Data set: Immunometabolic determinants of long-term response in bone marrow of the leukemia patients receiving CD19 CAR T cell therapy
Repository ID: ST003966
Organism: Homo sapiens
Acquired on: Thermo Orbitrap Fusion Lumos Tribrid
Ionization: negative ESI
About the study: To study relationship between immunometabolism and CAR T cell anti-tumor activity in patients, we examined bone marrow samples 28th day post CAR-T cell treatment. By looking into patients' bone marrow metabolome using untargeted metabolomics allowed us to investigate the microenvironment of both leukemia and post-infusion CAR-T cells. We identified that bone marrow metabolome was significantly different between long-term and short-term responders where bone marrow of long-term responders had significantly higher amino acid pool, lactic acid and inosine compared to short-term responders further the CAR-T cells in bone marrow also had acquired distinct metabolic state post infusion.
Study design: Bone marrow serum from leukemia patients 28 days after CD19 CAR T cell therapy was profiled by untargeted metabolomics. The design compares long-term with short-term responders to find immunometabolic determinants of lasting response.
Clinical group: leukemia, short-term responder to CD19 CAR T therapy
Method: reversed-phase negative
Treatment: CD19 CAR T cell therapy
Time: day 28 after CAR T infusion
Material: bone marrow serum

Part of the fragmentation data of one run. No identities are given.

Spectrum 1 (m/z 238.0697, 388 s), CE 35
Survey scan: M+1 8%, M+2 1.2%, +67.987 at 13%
strong (>30%): 170.081
medium (5-30%): 44.998

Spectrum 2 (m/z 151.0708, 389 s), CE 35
strong (>30%): 86.051 88.066 106.077
medium (5-30%): 44.998 151.070

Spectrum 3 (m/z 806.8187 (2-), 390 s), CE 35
strong (>30%): 757.828 758.329 806.817
medium (5-30%): 184.072 554.268 748.823 749.324 797.812 798.313 983.456
weak (<5%): 241.094 664.797 695.786 704.791

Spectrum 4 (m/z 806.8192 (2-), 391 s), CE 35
strong (>30%): 749.323 758.329 758.830 808.319
medium (5-30%): 184.072 241.093 554.267 696.287 705.291 749.824 759.331 798.312 798.813 984.457

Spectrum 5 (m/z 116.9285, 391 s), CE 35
strong (>30%): 99.925 116.928
medium (5-30%): 73.029

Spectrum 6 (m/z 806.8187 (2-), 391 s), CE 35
strong (>30%): 178.294 758.830 808.320
medium (5-30%): 167.046 178.304 184.072 705.794 749.824 750.327 759.332 759.831 798.815 808.821 985.465

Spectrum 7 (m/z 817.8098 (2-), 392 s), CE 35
strong (>30%): 149.618 149.628 768.819 769.320 817.807
medium (5-30%): 149.599 149.608 149.637 149.646 149.654 178.294 184.072 576.249 759.815

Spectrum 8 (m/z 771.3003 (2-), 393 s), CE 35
strong (>30%): 722.309 722.811 771.297
medium (5-30%): 184.072 241.093 554.267 713.305 713.802 762.292 762.793 983.456
weak (<5%): 96.969 178.292 704.793

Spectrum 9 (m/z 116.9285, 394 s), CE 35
strong (>30%): 99.925 116.928
medium (5-30%): 73.029

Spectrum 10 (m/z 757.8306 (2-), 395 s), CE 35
strong (>30%): 757.828
medium (5-30%): 178.295 184.072 241.093 554.267 748.823 749.323
weak (<5%): 166.061 167.045 298.115 484.178 514.188 739.817 983.455

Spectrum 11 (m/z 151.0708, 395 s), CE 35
strong (>30%): 86.051 88.066 106.077
medium (5-30%): 151.070

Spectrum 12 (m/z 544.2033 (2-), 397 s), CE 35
strong (>30%): 265.129 283.140 535.196 544.201
medium (5-30%): 127.051 128.035 137.071 164.071 167.045 184.072 185.056 332.124 397.182 535.696
